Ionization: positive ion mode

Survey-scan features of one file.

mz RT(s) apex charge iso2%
385.164 458 7.2e1 - -
111.075 458 5.0e0 - -
115.967 460 3.2e1 - -
153.985 460 8.1e0 - -
149.948 462 8.4e0 - -
453.226 462 6.7e0 - -
100.509 462 2.1e1 - -
110.520 462 4.1e0 - -
180.155 463 4.5e1 - -
135.117 463 2.6e1 - -
100.010 463 1.0e1 - -
137.139 463 2.9e1 - -
114.082 463 5.1e0 - -
113.018 464 8.1e0 - -
111.522 465 1.8e1 - -
114.970 465 1.3e1 - -
126.955 465 9.1e0 - -
111.983 465 3.7e1 - -
110.020 466 3.0e1 - -
117.939 466 2.1e1 - -
258.891 466 1.5e1 - -
186.963 466 7.5e1 - -
112.012 467 5.7e1 - -
110.017 467 3.8e1 - -
170.978 467 6.1e0 - -
110.518 467 8.1e0 - -
139.988 468 3.6e1 - -
186.959 468 7.8e1 - -
117.966 469 1.4e1 - -
169.981 469 2.8e1 - -
112.964 469 1.9e1 - -
138.999 470 9.1e0 - -
141.963 470 8.4e1 - -
188.961 470 4.1e0 - -
143.962 471 2.4e1 - -
113.019 471 8.1e0 - -
154.994 471 3.1e1 - -
112.525 472 9.1e0 - -
131.928 472 6.8e0 - -
201.009 473 1.3e1 - -
100.509 474 2.5e1 - -
127.976 475 1.0e1 - -
249.057 475 6.1e0 - -
505.291 476 1.9e1 - -
117.963 476 1.3e1 - -
184.982 477 2.3e1 - -
114.964 477 1.2e1 - -
199.997 477 9.1e0 - -
603.395 477 7.8e0 - -
301.256 478 6.7e1 - -
607.305 478 6.2e1 - -
172.980 478 1.8e1 - -
129.969 478 4.1e0 - -
102.092 480 6.1e0 - -
112.516 480 1.2e1 - -
139.990 481 3.4e1 - -
147.967 481 8.1e0 - -
153.029 483 6.1e0 - -
124.962 483 5.2e0 - -
112.980 483 1.0e1 - -
131.949 484 5.4e0 - -
101.504 485 6.4e0 - -
204.972 485 5.1e0 - -
100.009 485 1.4e1 - -
156.961 485 8.1e0 - -
182.976 486 2.7e1 - -
243.883 486 1.0e1 - -
110.528 486 6.1e0 - -
143.957 487 2.0e1 - -
114.971 487 1.3e1 - -
141.965 487 9.4e1 - -
128.954 488 9.1e1 - -
115.969 488 2.9e1 - -
253.916 488 1.0e1 - -
127.966 488 6.1e0 - -
167.985 488 5.9e0 - -
171.998 489 2.9e1 - -
184.983 489 2.2e1 - -
153.985 489 7.8e0 - -
117.967 490 9.5e0 - -
163.995 490 4.1e0 - -
115.965 491 2.4e1 - -
142.975 491 1.3e1 - -
131.956 491 5.2e0 - -
100.013 491 7.1e0 - -
110.020 492 3.2e1 - -
171.165 492 7.1e0 - -
111.521 492 2.0e1 - -
139.039 493 7.1e0 - -
101.012 493 7.3e0 - -
141.001 494 1.7e1 - -
153.004 495 5.1e0 - -
114.972 496 1.7e1 - -
176.973 496 9.1e0 - -
110.512 497 8.1e0 - -
154.994 497 2.7e1 - -
131.934 497 6.1e0 - -
420.784 497 3.0e0 - -
228.209 498 2.5e1 - -
140.971 498 6.9e0 - -
256.904 498 6.0e0 - -
109.984 498 5.1e0 - -
603.715 498 2.0e0 - -
391.768 498 3.0e0 - -
228.200 499 2.8e1 - -
165.980 499 7.1e0 - -
109.102 499 4.1e0 - -
115.968 499 3.0e1 - -
420.784 499 3.0e0 - -
287.881 499 2.0e0 - -
123.961 499 2.0e0 - -
141.962 500 7.9e1 - -
258.881 500 2.2e1 - -
111.518 500 1.9e1 - -
112.532 501 5.1e0 - -
193.149 501 5.1e0 - -
286.912 501 3.0e0 - -
169.980 501 2.5e1 - -
112.521 501 1.0e1 - -
182.983 502 3.3e1 - -
145.973 502 9.3e0 - -
102.503 502 5.1e0 - -
284.961 502 3.0e0 - -
110.525 502 3.0e0 - -
141.007 503 1.3e1 - -
129.041 503 3.0e0 - -
241.883 504 3.5e1 - -
111.981 504 3.3e1 - -
128.953 505 8.2e1 - -
115.965 506 3.1e1 - -
199.990 507 1.1e1 - -
171.154 507 5.1e0 - -
169.985 508 2.7e1 - -
112.012 508 6.3e1 - -
145.925 508 1.0e1 - -
110.526 508 5.6e0 - -
223.990 509 8.0e0 - -
102.095 509 1.1e1 - -
100.508 510 3.0e1 - -
112.959 510 2.1e1 - -
137.983 510 8.1e0 - -
171.154 510 5.1e0 - -
101.962 511 2.0e0 - -
303.880 513 2.0e1 - -
274.855 513 1.1e1 - -
102.034 513 5.1e0 - -
110.017 513 4.9e1 - -
113.016 513 1.2e1 - -
109.019 513 4.1e0 - -
171.997 514 2.6e1 - -
163.992 514 5.1e0 - -
128.955 514 9.7e1 - -
115.968 514 3.3e1 - -
275.893 514 8.1e0 - -
101.091 515 3.0e0 - -
143.963 516 2.5e1 - -
160.975 516 5.1e0 - -
127.970 516 1.1e1 - -
101.063 516 9.1e0 - -
213.897 516 6.1e0 - -
453.801 516 5.1e0 - -
141.964 517 9.7e1 - -
149.951 517 1.3e1 - -
117.936 518 8.1e0 - -
287.900 518 4.1e0 - -
421.794 518 2.0e0 - -
112.520 519 1.4e1 - -
102.036 519 5.1e0 - -
110.521 519 5.1e0 - -
265.106 520 2.5e1 - -
108.957 520 3.0e0 - -
100.508 521 3.6e1 - -
102.512 521 6.1e0 - -
113.022 522 1.3e1 - -
137.971 522 8.8e0 - -
215.906 522 3.0e0 - -
111.978 522 2.9e1 - -
111.519 522 2.3e1 - -
145.950 522 1.9e1 - -
113.055 522 8.1e0 - -
117.953 522 8.0e0 - -
213.885 523 4.1e0 - -
102.108 523 3.0e0 - -
163.992 524 7.8e0 - -
125.965 524 7.1e0 - -
102.084 524 3.0e0 - -
128.954 525 9.7e1 - -
126.962 525 1.1e1 - -
111.472 525 2.0e0 - -
139.987 526 2.7e1 - -
114.014 526 6.1e0 - -
404.815 526 2.0e0 - -
115.964 528 3.2e1 - -
407.802 528 2.0e0 - -
169.980 528 3.6e1 - -
204.967 528 6.5e0 - -
110.523 528 4.1e0 - -
137.956 529 6.1e0 - -
1705.064 529 2.0e0 - -
139.992 529 4.9e1 - -
